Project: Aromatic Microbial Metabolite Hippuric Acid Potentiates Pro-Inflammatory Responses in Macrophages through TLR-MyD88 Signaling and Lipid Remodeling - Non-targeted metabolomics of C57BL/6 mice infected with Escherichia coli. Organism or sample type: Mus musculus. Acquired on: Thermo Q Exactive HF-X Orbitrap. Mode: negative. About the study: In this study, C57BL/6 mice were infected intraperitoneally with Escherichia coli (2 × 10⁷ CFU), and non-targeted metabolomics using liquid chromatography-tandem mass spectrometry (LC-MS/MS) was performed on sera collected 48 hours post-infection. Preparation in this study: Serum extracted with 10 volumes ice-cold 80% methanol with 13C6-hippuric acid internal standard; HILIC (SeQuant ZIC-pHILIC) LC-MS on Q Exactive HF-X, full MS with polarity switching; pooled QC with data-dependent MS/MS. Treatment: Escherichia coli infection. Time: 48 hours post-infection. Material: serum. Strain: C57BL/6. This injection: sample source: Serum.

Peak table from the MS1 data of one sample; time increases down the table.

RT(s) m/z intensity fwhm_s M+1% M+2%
372 271.960 2.8e5 30 - -
373 87.045 1.9e6 7 - -
373 199.038 1.9e6 11 - -
373 102.056 1.2e6 45 - -
373 203.067 5.0e5 36 - -
374 143.108 2.8e6 24 - -
374 282.994 2.6e5 25 - -
374 284.992 2.5e5 20 - -
376 147.030 6.5e5 24 - -
379 91.022 3.2e6 9 2 -
379 101.061 1.8e6 12 - -
379 87.045 1.7e6 19 - -
379 76.970 9.2e5 18 - -
379 168.050 5.1e5 204 - -
379 252.983 3.2e5 15 - -
379 174.957 2.8e5 29 - -
380 179.021 1.3e6 11 - -
382 254.016 3.6e5 26 - -
382 190.072 2.2e5 42 - -
383 91.022 2.9e6 15 - -
383 121.029 2.3e6 25 - -
383 75.009 1.8e6 11 - -
383 96.960 4.1e5 8 - -
386 172.958 6.4e5 21 - -
387 129.019 2.4e6 10 - -
387 73.029 1.0e6 15 - -
387 123.902 2.6e5 18 - -
388 128.035 3.9e6 7 - -
388 179.021 1.7e6 24 - -
388 242.987 9.8e5 16 5 88
388 100.986 2.9e5 118 - -
388 223.028 2.4e5 17 - -
388 185.043 2.1e5 10 - -
389 216.099 5.9e5 28 12 -
391 129.092 1.1e6 504 - -
391 76.970 1.0e6 10 - -
391 345.012 3.3e5 16 - -
391 136.040 2.5e5 15 - -
391 241.108 2.4e5 11 - -
394 98.967 2.5e6 6 - -
394 196.065 5.1e5 7 - -
397 128.035 2.8e6 9 - -
397 154.058 1.4e6 7 - -
398 135.030 2.9e6 8 - -
398 208.935 2.2e6 9 - -
399 101.061 1.7e6 6 - -
399 92.928 4.9e5 7 - -
399 308.078 2.5e5 21 - -
400 80.917 2.9e6 5 - -
400 75.009 1.5e6 28 - -
400 258.075 6.3e5 15 - -
400 571.301 3.3e5 18 - -
400 330.862 2.6e5 24 - -
400 137.036 2.6e5 37 - -
401 252.884 1.3e6 42 - -
401 210.932 1.3e6 9 - -
401 254.882 1.2e6 43 - -
401 73.029 1.0e6 57 - -
401 196.065 9.7e5 8 - -
401 173.009 9.7e5 27 - -
401 222.098 4.0e5 15 - -
403 208.935 3.5e6 5 - -
403 148.044 3.3e6 11 - -
403 154.058 1.9e6 7 - -
403 199.098 3.3e5 36 - -
403 218.067 3.2e5 23 - -
403 260.072 2.2e5 15 - -
404 135.030 4.0e6 7 - -
404 226.013 4.3e5 44 - -
404 228.000 4.2e5 32 - -
404 302.007 2.4e5 23 - -
405 187.072 3.1e6 7 - -
405 228.993 2.2e6 36 7 -
405 332.859 3.1e5 21 - -
405 137.036 2.7e5 10 - -
406 101.061 1.7e6 9 - -
406 260.114 8.1e5 8 15 -
407 152.996 1.5e6 35 - -
409 87.045 1.4e6 14 - -
409 208.986 9.0e5 45 7 38
409 96.977 5.7e5 7 - -
409 254.981 5.5e5 15 - -
409 359.125 2.1e5 9 - -
410 128.035 2.2e6 46 - -
410 121.029 2.1e6 12 - -
410 147.030 1.5e6 34 - -
410 170.997 1.1e6 83 - -
410 252.983 5.0e5 15 - -
410 417.115 3.4e5 9 - -
410 300.009 2.5e5 23 - -
410 112.988 2.3e5 18 - -
412 155.046 2.2e6 9 6 -
412 152.996 1.7e6 9 - -
412 105.019 1.6e6 25 - -
412 300.040 1.3e6 56 9 7
412 230.103 8.1e5 8 12 -
412 154.037 8.0e5 18 - -
412 188.068 7.4e5 5 - -
412 142.999 5.4e5 42 - -
412 137.987 4.2e5 53 - -
412 98.037 2.5e5 8 - -
413 76.970 9.9e5 11 - -
413 241.119 3.6e5 9 - -
413 171.041 3.4e5 14 - -
414 191.020 3.2e6 55 - -
414 197.082 3.1e6 9 10 -
414 145.062 1.5e6 9 - -
414 87.009 1.0e6 25 - -
414 294.993 4.9e5 45 - -
414 242.078 4.7e5 17 14 -
414 281.112 3.9e5 7 - -
414 165.019 3.3e5 69 - -
414 173.540 2.3e5 10 - -
414 302.055 2.3e5 18 - -
415 102.056 1.5e6 54 6 -
415 153.030 1.4e6 4 - -
415 372.971 3.3e5 46 - -
415 98.974 3.2e5 20 - -
416 196.065 1.6e6 15 - -
416 632.174 8.4e5 99 - -
416 348.087 8.3e5 12 - -
416 278.055 3.0e5 12 - -
417 246.057 3.5e6 20 - -
417 175.072 7.5e5 8 - -
417 154.037 6.6e5 34 - -
417 264.088 3.8e5 9 - -
417 153.092 3.2e5 13 - -
417 132.067 2.4e5 7 - -
418 149.045 2.9e6 7 - -
418 134.895 2.6e6 21 - -
418 133.051 4.5e5 8 - -
419 101.061 1.6e6 30 - -
419 181.037 5.8e5 10 - -
419 495.120 4.7e5 12 - -
421 256.059 3.5e6 18 7 30
421 153.030 1.9e6 9 - -
421 202.120 1.2e6 15 - -
421 187.098 9.5e5 11 12 -
421 279.039 3.4e5 9 - -
421 347.036 2.1e5 12 - -
421 301.021 2.1e5 9 - -
422 283.030 4.4e5 9 - -
422 116.050 3.2e5 11 - -
422 361.007 2.4e5 8 - -
423 217.108 3.5e6 8 - -
423 84.009 1.5e6 16 - -
423 81.046 3.4e5 7 - -
423 125.036 3.1e5 8 - -
424 76.970 1.0e6 12 - -
424 174.957 6.4e5 43 - -
424 150.049 3.6e5 8 - -
424 155.012 3.3e5 13 - -
424 253.019 2.9e5 9 - -
424 261.041 2.7e5 12 - -
425 171.103 1.8e6 8 9 -
425 223.009 4.0e5 9 - -
425 222.041 2.9e5 10 - -
426 130.957 2.1e6 17 - -
426 239.059 6.5e5 13 20 -
426 236.060 3.4e5 12 - -
427 269.055 1.1e6 12 8 37
427 315.072 4.7e5 9 - -
427 143.046 3.1e5 13 - -
428 251.077 9.8e5 9 12 -
428 146.082 5.2e5 13 - -
430 93.035 3.4e6 10 - -
430 334.992 9.0e5 9 - -
430 179.021 8.0e5 9 - -
431 239.004 2.6e6 8 4 -
431 212.023 1.4e6 7 - -
431 232.925 1.3e6 29 - -
431 157.087 1.3e6 8 8 -
431 316.981 1.2e6 9 11 -
431 167.023 9.4e5 4 - -
431 240.055 7.2e5 11 - -
431 238.007 6.3e5 8 - -
431 189.040 4.0e5 9 - -
431 212.928 3.3e5 29 - -
431 155.108 3.2e5 15 - -
431 315.985 2.7e5 10 - -
431 108.050 2.5e5 10 - -
431 192.051 2.3e5 9 - -
432 88.040 2.7e6 3 - -
432 75.009 1.4e6 18 - -
432 174.957 6.7e5 17 - -
432 474.210 6.2e5 13 41 -
432 253.085 2.9e5 11 - -
433 651.144 1.3e6 30 - -
433 169.020 1.1e6 4 - -
433 188.093 7.4e5 31 - -
434 98.974 5.3e5 18 - -
434 287.912 3.2e5 29 - -
434 151.061 2.1e5 13 - -
434 287.125 2.1e5 9 - -
435 163.025 2.3e6 9 4 -
435 286.912 2.2e6 29 - -
435 89.024 2.0e6 24 - -
435 187.038 1.9e6 13 6 34
435 122.085 1.7e6 9 - -
435 288.909 9.3e5 31 - -
